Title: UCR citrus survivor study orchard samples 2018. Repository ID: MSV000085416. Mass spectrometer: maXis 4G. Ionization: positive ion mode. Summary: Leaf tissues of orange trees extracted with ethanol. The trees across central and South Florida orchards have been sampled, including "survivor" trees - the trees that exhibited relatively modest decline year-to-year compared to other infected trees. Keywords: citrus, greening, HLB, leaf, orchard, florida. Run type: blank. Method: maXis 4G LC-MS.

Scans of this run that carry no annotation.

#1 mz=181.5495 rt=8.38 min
99.9373	179
121.1051	170
126.0130	174
140.9590	174
141.9512	156
156.1402	156
157.0315	142
157.9688	87
159.0312	128
159.0726	202
159.9687	325
161.0359	110
169.0512	142
170.0377	307
177.0470	999
177.9612	105
178.0853	147
179.0484	252
179.1782	73
179.8454	50

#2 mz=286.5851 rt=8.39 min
83.0115	103
83.0852	81
109.0902	87
110.0654	92
123.0429	70
131.0774	62
155.0876	97
159.0809	41
161.0964	87
162.1871	46
175.0352	208
186.0654	70
186.9986	97
187.0799	141
211.0733	181
213.0497	38
214.0575	62
229.0872	490
230.0460	76
248.1058	92
257.0700	249
258.8904	122
263.0471	92
264.9176	65
265.0770	160
266.0698	999
266.2227	92
267.0541	111
268.1820	89
275.0704	447
284.7143	57
285.0376	68

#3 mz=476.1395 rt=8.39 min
81.0666	30
117.0921	32
119.0909	58
131.8239	47
143.1780	44
152.0233	30
172.0480	31
182.9634	38
185.0814	31
229.0855	176
248.0620	37
249.1099	42
251.0689	999
252.0713	103
257.0658	51
266.9019	32
267.0756	92
269.0833	189
270.0885	103
275.0753	50
296.1347	38
303.0669	35
327.0520	34
359.1134	38
360.0644	31
362.0995	41
371.1034	173
372.1085	30
373.0797	32
380.1051	41
381.1148	42
388.1172	37
394.0201	35
452.8801	35
473.1576	30
473.2928	37

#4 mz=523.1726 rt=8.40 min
84.9599	69
133.1019	85
137.0589	138
157.9368	65
180.0839	81
202.9723	77
209.0841	79
253.0604	69
259.0945	115
264.0182	79
264.0974	67
265.0838	999
266.0602	63
266.0883	227
267.1012	164
267.1760	69
268.1125	91
279.1922	71
280.1270	105
281.0862	199
282.0817	115
285.1150	120
297.0563	85
334.0452	71
343.0583	73
343.1813	73
349.1476	67
371.0934	67
407.1216	69
412.9539	65
415.1747	63
483.1587	61
501.0321	67
515.5368	75
521.2528	61
521.3103	71

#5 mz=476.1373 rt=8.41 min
97.0655	34
101.0589	28
147.0428	25
147.1145	25
149.1334	24
163.0690	33
164.0285	27
206.9313	28
229.0823	146
230.0887	51
245.1178	59
246.0907	34
248.0633	26
249.3034	29
251.0692	999
261.1318	29
266.0625	24
269.0792	161
274.0499	25
278.0734	27
337.1732	35
339.0899	39
345.1844	34
361.1169	65
362.1071	41
365.1012	27
371.1090	147
371.2882	28
372.1153	36
380.1026	27
386.2025	25
388.8444	29
414.2189	29
443.0934	25
455.0298	24
455.7935	25

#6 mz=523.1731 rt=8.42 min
125.0207	78
138.0961	65
140.0710	72
177.0459	65
197.0541	78
203.0353	68
203.1813	70
211.0752	70
257.0650	96
265.0854	999
266.0872	569
267.0800	117
267.1034	115
267.1606	74
275.0726	145
281.0775	473
282.0820	86
289.1295	70
293.0516	66
293.1303	98
295.1517	86
300.9227	65
313.2025	68
320.1071	98
323.0747	68
350.9313	76
354.9414	70
358.1573	102
369.0452	68
371.1314	68
372.1098	70
380.1074	72
405.1195	115
411.1343	82
428.0745	74
435.2572	78

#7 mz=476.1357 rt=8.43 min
150.0635	37
189.0510	70
190.9665	33
229.0884	263
243.1062	41
243.1915	55
245.0874	58
245.1190	74
251.0687	999
251.1167	41
252.0720	145
257.0669	59
260.7158	39
263.0063	33
265.0735	35
266.0693	141
267.0354	49
269.0148	34
269.0832	184
280.9037	38
282.0816	37
285.1274	38
291.2315	37
292.0983	45
312.1300	34
340.0924	38
362.0983	60
371.1039	211
372.1095	39
383.1263	60
425.2241	37
429.1991	37
432.1019	35
432.7073	44
439.8019	40
474.1869	45

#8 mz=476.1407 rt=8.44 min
99.0703	46
102.9691	36
110.9889	34
182.0855	44
188.1963	39
192.0534	37
213.9866	39
219.1121	39
222.9051	32
226.8924	36
229.0820	103
230.0849	36
234.0760	58
237.1086	32
239.0610	36
245.1201	70
250.9447	32
251.0681	999
252.0648	87
257.0731	42
258.0684	42
266.0681	161
269.0795	244
289.0470	65
357.0212	35
357.1550	33
370.1234	39
371.1186	106
379.2280	65
380.1157	44
381.1134	33
392.0991	33
392.1772	43
405.9112	40
432.7096	40
463.1009	34

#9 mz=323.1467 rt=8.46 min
82.9792	67
137.0952	107
154.0775	112
155.0865	80
159.0381	107
165.0901	99
170.0430	118
171.0401	80
199.0769	83
206.0572	102
211.0734	158
213.0537	72
220.9510	75
239.0702	174
241.0525	69
243.0972	69
255.0676	91
263.0633	83
267.1090	80
268.0852	158
273.0162	107
281.0790	988
281.2066	125
282.0913	192
285.1052	67
290.0999	136
297.1102	77
299.0717	107
299.8686	80
300.0972	93
310.0930	88
311.0815	128
321.1023	99
321.1433	75
321.2503	85
323.1466	999

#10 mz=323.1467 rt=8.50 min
95.0848	60
128.0644	71
157.0637	71
161.1342	90
196.9193	80
198.8589	62
198.9922	73
200.0173	67
211.0736	97
217.0519	90
221.0419	69
229.0114	103
229.0943	73
237.0934	71
239.0703	69
241.0484	170
255.0629	116
272.0333	60
272.9888	64
274.0760	75
277.1367	60
281.0795	999
281.3008	60
282.0843	114
283.0893	58
285.1118	95
287.0188	69
288.1562	64
295.1027	80
297.1092	234
299.0852	99
302.1041	133
321.1095	133
321.1504	101
321.2367	73
323.1480	483

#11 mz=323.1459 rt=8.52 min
97.0953	184
121.0636	164
129.0698	184
151.1196	179
155.0873	159
163.0753	199
163.1492	308
168.0560	338
169.1211	124
183.0798	139
187.0605	129
189.0587	149
193.0897	169
210.0584	154
213.0503	129
213.0897	169
221.0571	149
235.0077	164
238.0986	194
241.0920	219
251.0933	189
253.1236	159
254.0938	149
255.0627	348
263.0716	189
263.2296	179
266.0923	169
271.0940	134
281.0767	696
290.0779	388
292.7053	129
297.1077	288
299.0956	234
300.9833	154
321.1509	234
323.1437	999

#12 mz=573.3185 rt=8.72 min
81.0303	131
109.0647	38
125.0572	226
133.1045	60
139.0045	56
143.0707	57
150.1364	47
159.0391	40
165.0717	39
185.0577	44
193.1256	43
236.0033	46
243.1724	262
244.1664	46
244.1923	40
245.0748	42
249.0421	41
249.1669	48
251.1219	51
261.1797	60
285.0427	43
314.1024	48
324.7068	60
331.0532	44
332.1842	38
345.1874	42
345.2371	999
346.2460	225
347.2576	71
349.1413	275
350.1609	40
379.0612	55
393.1015	42
508.5996	39
550.0677	44
571.4552	39

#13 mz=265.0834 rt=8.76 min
97.1023	411
113.0558	222
120.0460	400
131.0577	422
137.0570	611
147.0446	433
159.0283	411
171.0284	344
174.0546	422
178.0203	278
188.9649	300
190.0781	355
193.0529	333
195.0186	266
200.0114	266
200.0563	222
202.9650	511
206.9494	355
218.0380	266
218.0710	999
221.1568	366
222.2095	244
225.0487	466
227.0702	222
227.0994	222
227.9327	422
236.9047	311
237.0391	355
252.0956	522
257.0588	444
262.1013	322
263.1186	255

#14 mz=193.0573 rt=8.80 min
116.0608	112
129.0734	187
134.0176	636
135.0444	572
136.1775	139
152.0308	401
161.0014	203
161.0375	999
169.0579	176
170.0432	887
171.0393	171
173.0901	214
175.7871	107
179.0452	75
184.0552	219
187.9511	192
190.0700	305

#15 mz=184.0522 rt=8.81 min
97.9666	94
113.9605	97
114.9581	110
115.9620	127
118.9411	110
119.9583	100
134.0143	107
137.0598	90
141.0678	37
141.9583	187
143.9931	194
152.0264	100
152.1422	124
153.0503	134
160.0920	74
161.0364	207
167.1059	97
170.0416	999
170.0653	124
171.0460	167
179.0410	90
182.0479	120

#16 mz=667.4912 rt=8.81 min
81.0319	347
123.0815	126
139.0067	133
147.1152	187
183.1003	195
203.1816	122
216.9512	107
229.0848	107
243.1312	118
243.1711	477
251.0898	153
257.0796	118
289.0434	122
303.9644	137
315.1628	137
320.3616	122
339.3447	141
341.1640	137
345.2411	999
346.2412	397
349.0121	118
349.1377	446
350.1466	233
351.0442	153
383.2816	118
407.2048	111
411.1130	168
419.1046	126
432.8873	137
439.2355	114
459.1627	156
465.1734	126
534.0181	179
539.5096	141
546.0640	122
656.3493	153

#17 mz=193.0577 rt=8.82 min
83.0856	225
115.0093	217
115.0322	325
124.0346	256
126.9588	279
133.0415	287
135.0485	643
136.0884	256
150.0222	372
151.9216	139
152.0609	271
154.0290	217
157.0682	263
160.8921	232
161.0375	837
166.9652	240
169.0311	294
169.0519	287
170.0389	767
171.0881	387
173.0423	310
175.0278	294
178.0597	310
182.9072	93
186.0639	178
186.0944	225
188.0410	101
193.0594	999

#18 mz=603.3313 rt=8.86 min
81.0319	162
99.0426	72
125.0574	318
132.9890	77
186.9663	85
213.0606	70
213.2313	90
230.9644	72
243.1734	526
244.1772	199
250.9371	72
274.9470	75
281.0842	250
287.0333	75
293.2086	70
295.0103	70
319.2068	77
326.0692	112
327.0486	88
345.2401	999
346.2401	239
347.2454	105
348.8757	92
349.0569	85
349.1409	528
350.1479	169
359.1116	70
361.2250	116
381.0902	85
386.1080	158
395.0618	85
410.0995	72
423.5091	72
471.9764	75
592.6634	77
600.2280	94

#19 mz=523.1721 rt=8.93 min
95.0883	74
97.0910	88
139.0766	80
143.0247	94
151.1141	70
163.1404	78
165.0521	76
191.1404	108
194.1130	74
204.9367	70
207.0547	72
227.1258	94
229.0379	68
229.0841	84
253.0741	70
265.0856	999
266.0890	188
277.2244	74
280.9448	74
281.0792	651
282.0812	174
296.0731	72
297.1160	70
299.0869	156
315.1130	92
330.9096	127
377.1251	80
380.2266	106
400.0755	74
405.1238	154
411.1386	168
412.1386	70
429.0975	74
433.8931	68
476.2664	68
521.2795	127

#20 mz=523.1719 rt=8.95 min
97.0627	68
121.1008	92
139.0769	57
163.1419	89
169.0873	58
174.8797	57
197.0074	64
214.1270	57
214.9682	55
221.1186	75
229.0884	77
244.0202	51
265.0265	60
265.0842	999
266.0828	117
267.0998	77
269.0771	57
281.0807	422
290.0769	98
293.1292	60
297.0482	60
299.0929	256
303.0600	113
317.1055	58
322.1106	70
327.1695	92
335.2291	55
335.9474	53
405.1231	57
407.2292	51
416.1927	66
420.1186	62
453.2112	57
461.8090	70
463.2938	70
480.6849	51

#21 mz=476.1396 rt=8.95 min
85.0529	57
95.0475	40
111.0822	40
123.0434	37
132.9873	37
163.0503	51
165.0787	44
183.0633	57
187.0060	50
189.0647	59
213.0472	43
220.9227	40
229.0879	138
240.8234	68
244.2602	42
245.1147	39
248.0592	67
249.1026	48
250.1133	37
251.0686	999
265.2118	55
266.0206	39
267.0790	48
269.0786	446
270.0769	40
315.0487	48
317.0320	69
335.0098	43
336.1893	39
339.0183	46
362.0981	95
371.0047	85
371.1041	117
372.2991	39
372.8170	64
381.0392	53

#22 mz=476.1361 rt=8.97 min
152.0282	47
154.9984	33
159.0474	32
171.0464	31
180.9834	40
189.0603	86
213.0525	33
215.0563	43
217.0747	33
229.0807	76
230.0824	35
231.0917	39
243.1037	60
245.0743	34
250.0855	45
251.0687	999
252.0737	44
261.1327	31
266.0612	59
266.9909	33
269.0854	201
275.0786	41
277.0958	33
277.1364	35
285.0423	40
292.0935	46
313.1030	31
340.0274	37
347.0620	35
349.0221	36
371.0999	133
371.7114	59
380.1162	34
435.0761	33
446.0510	38
473.2531	33

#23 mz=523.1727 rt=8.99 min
82.9470	248
95.0838	80
112.0485	71
128.9526	89
151.1113	95
157.0154	66
164.0598	124
183.0755	75
229.0835	213
256.9394	71
265.0838	999
266.0877	162
267.1001	208
277.1377	77
280.1330	126
281.0820	354
282.0846	153
285.1109	80
292.1539	84
296.0909	73
299.0872	104
304.0582	111
321.2385	71
322.1430	62
331.2178	62
333.1056	64
360.1502	62
371.1066	104
387.2693	73
396.1195	93
405.1179	84
407.0377	86
410.1179	80
411.1428	100
442.9038	95
468.5081	64

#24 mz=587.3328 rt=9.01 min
83.0837	117
125.0634	194
142.9157	124
148.1171	127
189.0195	187
225.0812	113
237.0571	152
243.0659	124
243.1698	568
244.0523	176
244.9748	120
247.8813	127
252.9473	113
254.1160	162
259.1052	159
265.0849	268
285.0451	275
298.9858	117
300.9807	131
303.0561	120
313.0431	113
319.1101	134
322.2971	134
327.0858	155
335.0368	131
344.9271	117
345.2416	999
346.2185	138
346.2468	208
349.1326	307
375.0300	134
379.0773	113
408.0886	138
442.0113	134
490.3083	166
569.2528	127

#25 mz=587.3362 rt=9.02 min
81.0268	67
116.0620	85
123.0358	57
125.0592	87
147.1135	90
169.0715	58
201.0544	57
243.1731	185
260.1040	67
261.1797	58
265.0061	62
265.0824	143
265.1495	57
266.0696	95
267.0952	58
269.1270	53
313.0387	67
327.2227	57
331.2305	60
345.0710	73
345.2396	999
346.2448	122
349.1450	400
371.1024	118
378.9951	53
380.1081	77
387.1079	53
391.1640	60
441.1835	72
443.0821	55
476.1418	118
489.5826	53
491.0930	55
518.8942	55
566.9855	55
581.0661	67

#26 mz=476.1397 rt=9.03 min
90.9741	37
141.0244	42
159.0338	46
163.0609	42
183.1125	72
209.0096	65
210.0637	50
229.0923	126
245.1172	67
247.1257	49
251.0369	42
251.0686	999
252.0731	155
255.1236	46
259.0880	33
266.0719	39
269.0759	279
275.0677	50
275.1838	67
283.0125	42
291.1458	30
320.2212	30
327.1150	33
333.2406	35
371.1233	141
371.3047	42
380.1166	104
381.0611	47
390.1303	48
408.0858	36
409.2060	32
416.1102	33
419.1697	37
426.7277	46
437.2123	40
465.1124	39

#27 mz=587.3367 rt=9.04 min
81.0306	137
95.0850	107
123.0782	131
125.0580	446
132.9849	95
213.0384	101
228.0600	101
229.0841	95
243.1758	422
244.8727	101
261.1808	95
265.0904	92
266.0886	193
267.0919	92
269.9619	104
275.0524	119
286.8841	146
287.0785	92
294.0843	107
317.0593	143
327.1220	110
334.2434	193
343.2167	104
345.1912	113
345.2410	999
346.2428	303
349.1460	318
355.2430	140
361.1979	98
361.2292	137
364.9807	95
371.1116	229
380.0460	98
460.1163	95
476.1390	256
540.9252	134

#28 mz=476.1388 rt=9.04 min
97.0640	40
116.0606	71
123.0807	46
149.8091	39
152.9453	32
156.9942	31
189.0561	30
211.0804	39
222.8393	31
229.0873	100
233.1138	51
233.2841	35
245.1156	249
251.0672	999
252.0707	130
257.0619	36
258.0667	43
263.0056	34
266.0737	35
267.0031	40
269.0802	152
278.8960	36
282.9872	44
287.0375	53
316.2066	41
331.2787	49
355.2168	46
362.2742	31
371.1142	44
372.1005	51
377.1865	37
380.1029	35
381.1071	33
434.0816	42
455.2715	32
473.3142	44

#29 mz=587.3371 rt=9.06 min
81.0297	307
84.9604	100
125.0602	136
126.0995	127
171.0283	91
175.0389	100
180.9555	94
183.1038	141
241.0328	100
243.0496	91
243.1738	130
262.1811	119
265.0817	208
275.0721	147
278.8321	94
283.9457	100
329.2363	94
333.2808	116
337.2028	100
345.2410	999
346.2428	484
347.2645	105
349.1414	670
350.1455	160
355.0648	97
361.2295	177
362.2155	133
363.0682	94
371.1084	122
380.1072	113
429.7083	119
457.0613	105
476.1390	224
499.5383	158
539.9022	97
547.2474	111

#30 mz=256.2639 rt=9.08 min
81.0700	60
88.0740	102
91.0521	57
121.0658	51
127.1112	57
141.0717	41
144.0960	49
153.0163	43
161.0641	43
175.0362	51
177.0589	56
189.0537	188
200.0424	52
201.0537	100
202.0397	87
202.0814	97
203.0367	103
203.0661	52
205.0237	45
205.0499	542
213.0540	188
215.0301	49
217.0486	283
217.0868	227
227.0704	590
229.0497	999
229.0854	56
230.0539	68
230.9658	51
231.0608	115
237.1128	62
240.1957	51
241.0900	45
243.0655	199
244.0709	154
256.2649	509
